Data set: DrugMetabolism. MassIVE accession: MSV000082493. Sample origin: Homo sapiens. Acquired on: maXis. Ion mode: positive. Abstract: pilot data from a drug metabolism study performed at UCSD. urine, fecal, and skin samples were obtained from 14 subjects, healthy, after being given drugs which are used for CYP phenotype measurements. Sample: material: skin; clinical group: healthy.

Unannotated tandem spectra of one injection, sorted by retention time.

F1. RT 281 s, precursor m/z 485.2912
[85.0951, 5];[89.0544, 5];[121.0618, 2]
[133.0816, 5];[144.0874, 1];[155.0962, 1]
[156.1009, 1];[165.0860, 2];[166.0889, 1]
[177.1120, 1];[199.1278, 1];[235.1366, 1]
[243.1531, 1];[407.3343, 4];[482.2879, 4]
[482.7849, 3];[483.2853, 5];[485.2908, 100]

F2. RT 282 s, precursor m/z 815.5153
[133.0814, 1];[729.3973, 1];[811.5502, 1]
[812.5521, 1];[813.4987, 1];[815.5115, 100]

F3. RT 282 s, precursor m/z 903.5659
[155.1034, 1];[224.1640, 1];[340.6985, 1]
[359.2169, 1];[365.1658, 1];[435.3122, 1]
[559.3093, 1];[575.2763, 1];[575.3161, 1]
[575.3436, 1];[771.4824, 1];[817.4578, 1]
[826.3792, 1];[899.6077, 2];[900.5879, 1]
[901.5510, 2];[901.6234, 1];[903.5645, 100]

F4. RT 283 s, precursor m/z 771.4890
[475.3087, 1];[685.3716, 1];[767.5373, 1]
[768.9514, 1];[769.3608, 2];[769.4771, 1]
[771.4852, 100]

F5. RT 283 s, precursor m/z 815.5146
[89.0564, 1];[165.0863, 1];[669.8891, 1]
[729.4038, 1];[794.9543, 1];[811.4592, 1]
[811.5493, 1];[812.5228, 1];[813.5068, 2]
[815.5118, 100]

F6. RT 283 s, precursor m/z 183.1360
[81.0654, 6];[87.0762, 6];[97.0975, 7]
[97.9633, 5];[99.0393, 11];[99.9424, 9]
[107.9485, 5];[113.0579, 19];[159.9278, 4]
[159.9666, 16];[165.0963, 6];[177.9819, 7]
[183.1360, 100]

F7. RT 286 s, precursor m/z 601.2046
[85.1003, 1];[89.0556, 2];[133.0822, 1]
[177.1088, 1];[188.0981, 1];[219.1236, 1]
[233.0778, 6];[365.1377, 1];[381.0923, 7]
[382.0894, 1];[421.1245, 1];[479.1652, 5]
[480.1720, 3];[598.4001, 1];[599.0140, 1]
[599.3599, 1];[599.4120, 1];[601.2050, 100]

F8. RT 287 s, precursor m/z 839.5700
[221.1384, 1];[835.6213, 1];[836.4893, 1]
[836.6190, 1];[837.5509, 2];[837.6132, 1]
[839.5704, 100]

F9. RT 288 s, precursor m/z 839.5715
[133.0846, 1];[835.6171, 1];[836.6265, 1]
[837.5571, 2];[839.5687, 100]

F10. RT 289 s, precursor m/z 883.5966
[879.6388, 1];[880.6437, 1];[881.5591, 1]
[883.5954, 100]

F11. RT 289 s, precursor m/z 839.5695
[835.6215, 1];[836.6136, 1];[837.5538, 2]
[839.5699, 100]

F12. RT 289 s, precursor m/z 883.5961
[879.6441, 1];[880.6390, 1];[881.5854, 1]
[881.6456, 1];[883.5956, 100]

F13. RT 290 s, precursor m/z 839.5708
[835.6169, 1];[836.6256, 1];[837.5547, 3]
[837.6225, 1];[839.5696, 100]

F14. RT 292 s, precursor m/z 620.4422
[540.0060, 5];[558.0159, 2];[617.4226, 2]
[620.4427, 100]

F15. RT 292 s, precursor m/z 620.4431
[540.0047, 3];[620.4429, 100]

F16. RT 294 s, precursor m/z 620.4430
[540.0089, 2];[620.4423, 100]

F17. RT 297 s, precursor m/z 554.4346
[85.0958, 13];[89.0547, 76];[99.1125, 11]
[113.1286, 13];[117.0872, 11];[127.1453, 9]
[133.0826, 100];[177.1100, 66];[178.1123, 7]
[183.2085, 21];[221.1364, 20];[227.2364, 10]
[271.2629, 22];[283.1732, 8];[315.2894, 14]
[371.2287, 49];[372.2322, 11];[554.4351, 34]

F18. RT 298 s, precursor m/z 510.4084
[85.0965, 12];[89.0546, 71];[99.1115, 8]
[113.1280, 13];[127.1459, 8];[133.0828, 100]
[134.0852, 6];[177.1102, 48];[183.2091, 14]
[221.1379, 13];[227.2385, 6];[239.1484, 7]
[271.2633, 13];[283.1745, 7];[315.2904, 12]
[327.2006, 47];[328.2040, 7];[510.4090, 24]

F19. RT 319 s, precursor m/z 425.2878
[95.0818, 1];[134.9785, 1];[137.1301, 1]
[149.1301, 2];[167.1385, 1];[171.0999, 1]
[180.9921, 1];[195.1221, 1];[243.1651, 1]
[313.2823, 1];[325.2853, 1];[365.2788, 1]
[365.3198, 1];[411.3619, 1];[423.3038, 1]
[423.3645, 1];[423.3939, 1];[425.2874, 100]

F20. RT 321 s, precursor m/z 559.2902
[87.0295, 2];[89.0494, 1];[97.0615, 3]
[108.0829, 4];[115.0704, 3];[117.0681, 2]
[137.1041, 2];[166.1262, 2];[175.1308, 3]
[293.1521, 1];[309.2330, 2];[326.1783, 1]
[347.2137, 1];[397.2694, 1];[556.4021, 3]
[557.3571, 4];[557.4045, 4];[559.2883, 100]

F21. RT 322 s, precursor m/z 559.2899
[87.0367, 1];[108.0804, 1];[125.0736, 1]
[146.1064, 1];[233.0791, 1];[233.1184, 1]
[261.1683, 1];[265.1370, 1];[335.2242, 1]
[347.2573, 4];[440.3441, 1];[479.3858, 1]
[539.4104, 1];[556.3290, 1];[556.4032, 2]
[557.3480, 1];[557.4076, 2];[559.2879, 100]

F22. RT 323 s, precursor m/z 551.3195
[83.0792, 1];[113.1254, 1];[226.1075, 1]
[227.2346, 1];[251.2314, 1];[261.1059, 1]
[271.2555, 1];[342.2172, 1];[421.1959, 1]
[423.3379, 1];[449.2477, 2];[451.2642, 1]
[477.2399, 2];[495.2562, 1];[548.3987, 1]
[549.2975, 3];[549.3907, 2];[551.3189, 100]

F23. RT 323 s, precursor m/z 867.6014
[177.1125, 1];[416.0760, 1];[551.3199, 17]
[552.3225, 6];[559.2916, 7];[810.7179, 1]
[846.4575, 1];[863.5096, 2];[863.5895, 3]
[864.0234, 1];[864.5078, 2];[864.5776, 2]
[864.6486, 2];[865.4703, 1];[865.5757, 2]
[865.6632, 1];[866.0042, 1];[867.5999, 100]

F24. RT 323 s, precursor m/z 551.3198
[166.0876, 1];[177.1115, 1];[201.1079, 1]
[252.1298, 1];[279.2039, 1];[316.2008, 1]
[352.2142, 1];[449.2516, 2];[451.2689, 1]
[467.2823, 1];[473.3260, 1];[477.2533, 3]
[493.2294, 1];[542.3154, 1];[548.3868, 2]
[549.3041, 8];[549.3698, 3];[551.3185, 100]

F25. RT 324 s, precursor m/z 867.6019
[166.0920, 4];[441.2530, 3];[465.3476, 3]
[550.2899, 3];[551.3203, 38];[551.3823, 3]
[552.3227, 18];[559.2899, 6];[632.2620, 2]
[672.3481, 3];[863.5216, 8];[863.6013, 12]
[864.5262, 7];[864.6207, 3];[864.6552, 4]
[865.5251, 5];[865.5884, 5];[867.6025, 100]

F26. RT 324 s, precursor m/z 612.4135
[81.0284, 3];[189.1669, 1];[231.1866, 1]
[277.2172, 2];[310.2290, 1];[357.0669, 1]
[371.1205, 1];[393.3281, 1];[443.3783, 1]
[505.3357, 1];[533.3154, 1];[535.3036, 2]
[595.3045, 1];[609.3386, 2];[609.4106, 2]
[609.9125, 2];[610.4275, 2];[612.4131, 100]

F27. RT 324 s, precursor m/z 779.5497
[177.1115, 1];[775.4671, 2];[775.5386, 1]
[775.5905, 1];[776.4902, 1];[776.5901, 1]
[777.3698, 1];[777.4756, 1];[777.5303, 1]
[779.5489, 100]

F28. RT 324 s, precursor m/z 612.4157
[117.0871, 2];[173.1241, 1];[186.1209, 1]
[215.1431, 1];[244.1620, 1];[273.1890, 1]
[283.2635, 5];[284.2672, 1];[401.2371, 1]
[429.3893, 2];[430.3822, 1];[535.3151, 1]
[536.3214, 1];[609.3447, 4];[609.8353, 1]
[610.4059, 2];[610.4558, 1];[612.4137, 100]

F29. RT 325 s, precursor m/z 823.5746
[195.1680, 2];[354.2547, 2];[361.2103, 3]
[365.1330, 4];[431.2975, 2];[493.3337, 2]
[506.2593, 2];[525.2969, 2];[667.9880, 2]
[819.4882, 3];[819.5475, 7];[819.6004, 3]
[820.4949, 2];[820.5629, 6];[820.6235, 5]
[821.5087, 2];[821.5670, 3];[823.5744, 100]

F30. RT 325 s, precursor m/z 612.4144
[152.1398, 2];[175.1219, 2];[197.1232, 2]
[281.2514, 2];[283.2633, 12];[284.2697, 3]
[394.2270, 2];[436.2185, 2];[535.3195, 5]
[563.4631, 2];[596.4454, 2];[609.3515, 6]
[609.4113, 9];[609.4901, 3];[610.3442, 2]
[610.4026, 5];[610.4346, 6];[612.4144, 100]

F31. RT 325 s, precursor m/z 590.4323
[87.0398, 8];[99.0796, 3];[108.0829, 20]
[115.0713, 9];[117.0857, 20];[137.1039, 22]
[146.1062, 4];[157.1195, 5];[166.1257, 15]
[175.1329, 17];[195.1473, 6];[204.1517, 9]
[233.1739, 14];[291.2167, 6];[309.2178, 2]
[411.3673, 4];[587.4130, 100];[588.4160, 47]

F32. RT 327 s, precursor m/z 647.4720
[337.1047, 4];[527.3939, 1];[644.5310, 1]
[645.4582, 1];[647.4709, 100]

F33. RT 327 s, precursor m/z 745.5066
[89.0544, 1];[147.1094, 1];[161.1155, 1]
[193.0850, 1];[300.0698, 1];[303.1420, 1]
[311.2781, 1];[452.3228, 1];[724.3889, 1]
[731.4995, 1];[741.4918, 1];[741.5464, 1]
[742.4873, 1];[742.5529, 2];[743.3696, 1]
[743.4707, 3];[743.9879, 1];[745.5079, 100]

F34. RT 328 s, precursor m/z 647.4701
[133.0833, 1];[155.1057, 1];[169.1060, 1]
[309.2823, 1];[337.1033, 14];[338.1069, 1]
[437.4187, 1];[527.3857, 3];[528.4012, 1]
[543.3746, 1];[567.4012, 1];[567.4466, 1]
[568.4490, 1];[642.9150, 1];[644.4564, 1]
[645.4127, 1];[645.4590, 2];[647.4706, 100]

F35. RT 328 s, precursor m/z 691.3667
[147.0988, 1];[170.0286, 1];[177.1134, 1]
[195.0564, 1];[261.1060, 1];[309.2780, 2]
[419.0595, 1];[571.4171, 3];[573.4297, 1]
[641.6774, 1];[687.5043, 2];[687.5510, 1]
[688.4375, 1];[688.5067, 1];[688.9454, 1]
[689.3972, 1];[689.4641, 2];[691.3661, 100]

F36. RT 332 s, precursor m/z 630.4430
[81.0240, 18];[99.0762, 17];[117.0868, 58]
[157.0994, 32];[175.1316, 41];[186.1224, 100]
[215.1434, 63];[233.1705, 28];[244.1655, 35]
[273.1888, 28];[302.2110, 13];[331.2079, 13]
[389.2499, 27];[447.2897, 27];[505.3356, 27]
[621.4209, 16];[627.4467, 15];[628.4528, 13]

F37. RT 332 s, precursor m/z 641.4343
[89.0576, 1];[117.0901, 1];[173.0737, 2]
[175.1283, 2];[252.1340, 1];[297.2805, 1]
[325.1949, 2];[326.2052, 1];[337.1007, 4]
[445.2622, 1];[485.3890, 1];[503.3047, 1]
[638.4291, 1];[638.5084, 1];[639.1683, 1]
[639.3871, 1];[639.4438, 2];[641.4343, 100]

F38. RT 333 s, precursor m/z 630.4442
[81.0258, 18];[99.0763, 22];[101.0917, 15]
[117.0867, 68];[157.1014, 44];[175.1304, 43]
[186.1221, 100];[215.1430, 58];[234.1777, 12]
[244.1666, 38];[273.1854, 22];[302.2100, 14]
[389.2513, 25];[447.2936, 24];[505.3373, 18]
[563.3777, 14];[621.4111, 19];[627.4344, 16]

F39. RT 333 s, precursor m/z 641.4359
[117.0808, 1];[157.1041, 1];[167.1061, 1]
[175.1302, 2];[215.1425, 1];[277.1083, 1]
[301.2278, 1];[325.1984, 2];[337.1053, 1]
[447.3016, 1];[505.8475, 1];[638.3893, 1]
[638.4289, 2];[638.5443, 1];[638.9632, 1]
[639.3693, 2];[639.4446, 3];[641.4345, 100]

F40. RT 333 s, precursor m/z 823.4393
[137.1029, 10];[199.1099, 3];[224.1663, 5]
[337.1129, 5];[365.1331, 7];[408.3287, 3]
[446.3464, 3];[478.3280, 3];[610.3149, 3]
[651.4088, 3];[663.4618, 3];[703.4872, 3]
[819.5790, 30];[820.5374, 11];[820.5887, 21]
[821.5186, 11];[821.5929, 32];[823.4448, 100]

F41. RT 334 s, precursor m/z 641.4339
[117.0887, 3];[157.0999, 3];[175.1332, 3]
[233.1776, 2];[273.1878, 2];[325.2008, 3]
[337.1026, 6];[447.2964, 2];[503.2943, 2]
[638.3597, 2];[638.4308, 2];[638.5285, 2]
[638.6144, 3];[638.9155, 2];[639.3835, 3]
[639.4254, 4];[639.5236, 3];[641.4357, 100]

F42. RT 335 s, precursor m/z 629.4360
[81.0267, 48];[115.0715, 90];[117.0861, 34]
[156.0935, 33];[175.1313, 32];[185.1155, 100]
[186.1207, 47];[214.1335, 40];[215.1422, 23]
[231.1572, 24];[243.1582, 36];[244.1652, 57]
[272.1786, 26];[273.1898, 33];[329.1944, 28]
[389.2512, 49];[503.3145, 34];[627.4417, 51]

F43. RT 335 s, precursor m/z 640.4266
[186.1196, 3];[217.1038, 4];[263.1845, 3]
[317.1586, 3];[325.1973, 11];[326.2048, 3]
[337.1034, 9];[619.4392, 3];[636.9307, 3]
[637.3367, 3];[637.4299, 6];[637.5322, 3]
[637.9462, 7];[638.3535, 3];[638.4185, 6]
[638.5988, 3];[638.9166, 4];[640.4263, 100]

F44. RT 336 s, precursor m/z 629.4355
[115.0716, 79];[117.0874, 46];[156.0924, 29]
[173.1166, 33];[175.1314, 41];[185.1141, 92]
[214.1346, 30];[215.1373, 30];[244.1632, 30]
[387.2294, 33];[445.2767, 26];[503.3172, 33]
[621.4232, 22];[626.3689, 24];[626.4187, 31]
[627.3997, 100];[627.4456, 79];[627.9020, 46]

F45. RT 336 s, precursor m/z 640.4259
[233.1736, 4];[325.2050, 13];[326.2019, 4]
[326.2332, 4];[329.2129, 4];[337.1042, 15]
[338.1087, 4];[447.3189, 3];[503.2942, 5]
[637.3459, 5];[637.3865, 6];[637.4637, 9]
[637.9421, 6];[638.2729, 4];[638.4011, 5]
[638.4565, 8];[638.5258, 5];[640.4242, 100]

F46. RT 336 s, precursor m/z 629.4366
[101.0868, 14];[115.0727, 35];[117.0897, 24]
[185.1148, 65];[186.1200, 18];[206.1394, 20]
[214.1326, 16];[243.1578, 21];[273.1818, 17]
[445.2768, 18];[503.3145, 15];[613.4459, 11]
[626.3328, 13];[626.4029, 60];[626.4706, 12]
[626.9368, 23];[627.4367, 100];[627.8986, 15]

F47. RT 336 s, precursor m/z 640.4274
[96.0901, 5];[171.0103, 7];[177.1168, 8]
[185.1174, 5];[211.0947, 5];[218.1080, 12]
[225.1087, 5];[227.1266, 6];[325.1965, 11]
[337.1008, 20];[438.2826, 7];[487.3583, 5]
[503.3065, 7];[555.3124, 7];[637.4525, 12]
[638.3849, 8];[638.5131, 15];[640.4234, 100]

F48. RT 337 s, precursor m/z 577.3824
[231.2084, 4];[233.0730, 5];[261.1129, 13]
[337.1048, 19];[338.1083, 9];[357.2613, 7]
[358.2574, 6];[365.1306, 6];[409.2732, 4]
[437.2314, 15];[438.2352, 6];[439.2368, 4]
[442.3462, 4];[574.1511, 6];[574.4231, 4]
[575.4150, 100];[575.8396, 7];[577.3836, 81]

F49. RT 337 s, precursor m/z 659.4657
[81.0308, 21];[117.0882, 100];[157.1006, 23]
[175.1325, 31];[186.1223, 86];[215.1456, 61]
[244.1673, 75];[267.1757, 21];[273.1862, 27]
[302.2030, 24];[313.2016, 26];[331.2133, 21]
[389.2474, 27];[429.2945, 23];[467.3083, 23]
[657.3077, 22];[657.4623, 60];[659.4672, 42]

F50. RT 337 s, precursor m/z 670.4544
[117.0858, 6];[215.1436, 3];[325.2004, 6]
[332.2311, 2];[365.1371, 6];[411.3489, 3]
[476.8103, 3];[667.0776, 3];[667.3923, 5]
[667.4515, 20];[667.5025, 22];[667.7836, 9]
[668.1307, 8];[668.3896, 3];[668.4727, 9]
[668.5203, 13];[668.7876, 4];[670.4551, 100]

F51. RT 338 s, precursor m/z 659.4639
[81.0264, 25];[101.0917, 23];[117.0871, 96]
[157.0996, 25];[175.1330, 36];[186.1220, 100]
[215.1459, 51];[233.1743, 25];[244.1661, 26]
[273.1868, 32];[389.2519, 23];[447.2987, 22]
[505.3336, 17];[621.4188, 23];[656.9388, 16]
[657.4330, 25];[657.4814, 29];[659.4689, 16]

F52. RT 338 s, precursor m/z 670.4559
[137.1073, 2];[141.0869, 2];[181.0830, 2]
[249.1743, 2];[365.1351, 3];[366.1438, 2]
[407.2004, 2];[621.4066, 3];[667.3718, 4]
[667.5042, 12];[667.7917, 7];[667.8910, 4]
[668.1227, 4];[668.3853, 2];[668.4620, 6]
[668.5123, 9];[668.8943, 2];[670.4550, 100]

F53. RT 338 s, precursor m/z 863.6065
[213.0126, 1];[316.2998, 1];[441.3189, 1]
[459.3685, 1];[501.3374, 1];[562.4167, 2]
[804.8339, 1];[859.5478, 2];[859.5902, 2]
[859.6536, 2];[859.7527, 2];[860.5335, 3]
[860.5944, 3];[861.0400, 2];[861.5176, 4]
[861.5809, 7];[861.7653, 1];[863.6055, 100]

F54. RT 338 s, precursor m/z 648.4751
[99.0748, 5];[108.0824, 19];[117.0863, 32]
[137.1037, 10];[157.1208, 5];[166.1254, 11]
[175.1310, 27];[204.1476, 7];[233.1761, 13]
[262.1964, 4];[291.2218, 7];[320.7388, 4]
[337.1036, 100];[338.1078, 14];[349.2599, 5]
[367.2662, 5];[645.3852, 5];[645.4837, 9]

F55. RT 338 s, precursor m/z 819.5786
[141.0890, 1];[166.1228, 1];[347.2077, 1]
[365.1385, 2];[366.1533, 1];[475.3373, 1]
[477.3564, 1];[501.3857, 1];[608.3536, 1]
[655.3694, 1];[795.5068, 1];[815.5532, 2]
[815.6342, 1];[816.5454, 1];[816.6003, 1]
[816.6461, 1];[817.5696, 4];[819.5797, 100]

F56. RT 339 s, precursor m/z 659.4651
[81.0252, 26];[117.0880, 63];[157.1018, 36]
[175.1306, 47];[186.1226, 85];[215.1441, 100]
[233.1751, 40];[244.1655, 45];[273.1869, 33]
[302.2075, 21];[331.2228, 14];[389.2540, 21]
[505.3366, 18];[563.3767, 13];[621.4230, 16]
[656.4404, 14];[657.4406, 15];[657.4896, 26]

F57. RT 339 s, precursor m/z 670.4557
[117.0895, 2];[157.1009, 1];[186.1242, 2]
[215.1431, 1];[273.1903, 1];[302.2098, 2]
[365.1360, 3];[447.2887, 1];[477.3919, 1]
[667.3964, 2];[667.4447, 3];[667.5106, 5]
[667.7885, 3];[667.9713, 1];[668.4629, 2]
[668.5149, 2];[668.7831, 1];[670.4542, 100]

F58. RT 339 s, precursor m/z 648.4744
[87.0395, 9];[99.0756, 7];[108.0824, 24]
[115.0726, 5];[117.0869, 30];[137.1046, 22]
[166.1272, 11];[175.1310, 38];[195.1488, 6]
[204.1520, 19];[233.1745, 23];[262.1907, 5]
[291.2145, 9];[337.1049, 100];[338.1062, 15]
[425.3132, 4];[483.3475, 4];[645.4860, 7]

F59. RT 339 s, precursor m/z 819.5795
[89.0545, 1];[117.0895, 2];[150.1328, 1]
[175.1279, 2];[190.1178, 1];[337.1060, 1]
[348.6753, 1];[363.2898, 1];[815.5253, 1]
[815.5734, 2];[815.6306, 1];[815.8651, 1]
[816.5184, 1];[816.6092, 1];[817.3804, 1]
[817.5753, 6];[817.7746, 1];[819.5795, 100]

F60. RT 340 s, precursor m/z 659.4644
[81.0262, 24];[99.0756, 20];[115.0713, 15]
[117.0874, 88];[157.1002, 47];[175.1303, 39]
[186.1220, 97];[215.1445, 100];[233.1743, 39]
[244.1639, 54];[273.1893, 31];[302.2084, 17]
[389.2512, 29];[447.2940, 39];[505.3329, 21]
[563.3729, 23];[621.4177, 21];[657.4788, 16]
